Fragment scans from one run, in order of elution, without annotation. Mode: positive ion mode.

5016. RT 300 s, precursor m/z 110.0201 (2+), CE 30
Minor, 0-5%: m/z 90.0083 86.0065
Moderate, 5-25%: m/z 154.9904 131.9744 99.5123 99.0135 88.0043 87.5053
Major, 25-100%: m/z 113.9638 110.0202 98.5121 89.5068 87.0041 77.9988

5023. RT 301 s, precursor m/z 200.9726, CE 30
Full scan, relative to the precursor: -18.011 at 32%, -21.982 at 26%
Major, 25-100%: m/z 154.0424 131.9748 114.9720

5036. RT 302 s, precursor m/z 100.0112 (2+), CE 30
Moderate, 5-25%: m/z 83.0856 60.0444
Major, 25-100%: m/z 59.0605

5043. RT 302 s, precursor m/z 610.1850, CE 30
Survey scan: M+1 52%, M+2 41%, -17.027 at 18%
Moderate, 5-25%: m/z 525.8216 456.9652 418.9968 400.9878 356.0714 281.0507 221.0855 195.0655 181.0908 149.0467
Major, 25-100%: m/z 355.0700 299.0632 285.0102 239.0955 91.0576 73.0470

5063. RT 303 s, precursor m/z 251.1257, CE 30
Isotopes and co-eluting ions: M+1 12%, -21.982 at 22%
Moderate, 5-25%: m/z 199.2048 90.8883 88.1095 77.0153
Major, 25-100%: m/z 251.1261

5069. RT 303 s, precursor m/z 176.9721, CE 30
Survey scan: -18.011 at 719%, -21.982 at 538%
Major, 25-100%: m/z 145.0290 125.9210 117.0339

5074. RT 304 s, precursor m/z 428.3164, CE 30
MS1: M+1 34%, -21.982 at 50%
Moderate, 5-25%: m/z 202.8216 189.9548 116.9250
Major, 25-100%: m/z 428.3165

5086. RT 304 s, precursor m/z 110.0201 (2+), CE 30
Minor, 0-5%: m/z 99.0134 90.0083 68.9933
Moderate, 5-25%: m/z 154.9903 131.9743 99.5123 88.0042 87.5054
Major, 25-100%: m/z 113.9637 110.0201 98.5121 89.5067 87.0040 77.9988

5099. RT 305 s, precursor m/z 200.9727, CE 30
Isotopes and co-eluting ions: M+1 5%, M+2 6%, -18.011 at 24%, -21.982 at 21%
Major, 25-100%: m/z 161.1016 154.0424 114.9720 76.0943

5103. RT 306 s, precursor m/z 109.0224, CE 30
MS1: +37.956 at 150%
Minor, 0-5%: m/z 96.0093
Moderate, 5-25%: m/z 86.0064 42.0339
Major, 25-100%: m/z 87.0041 77.9988

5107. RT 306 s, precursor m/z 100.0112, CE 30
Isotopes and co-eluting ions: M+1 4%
Moderate, 5-25%: m/z 72.0447 60.0444 43.0180
Major, 25-100%: m/z 59.0604

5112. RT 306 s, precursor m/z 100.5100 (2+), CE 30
Minor, 0-5%: m/z 142.7843 135.8839 93.4656 87.1484 82.3954 79.1723 51.8237
Moderate, 5-25%: m/z 97.3019 79.0181 60.0446
Major, 25-100%: m/z 59.0605

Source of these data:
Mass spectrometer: Thermo Orbitrap Exploris 120
Sample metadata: strain: isolate CR2; method: positive ion mode; material: sterilized milk culture; treatment: thermophilic isolate inoculated, 55 C for 48 hours; group: thermophile; chromatography: Reversed phase; ACQUITY UPLC HSS T3 (150 x 2.1mm,1.8um)
Study: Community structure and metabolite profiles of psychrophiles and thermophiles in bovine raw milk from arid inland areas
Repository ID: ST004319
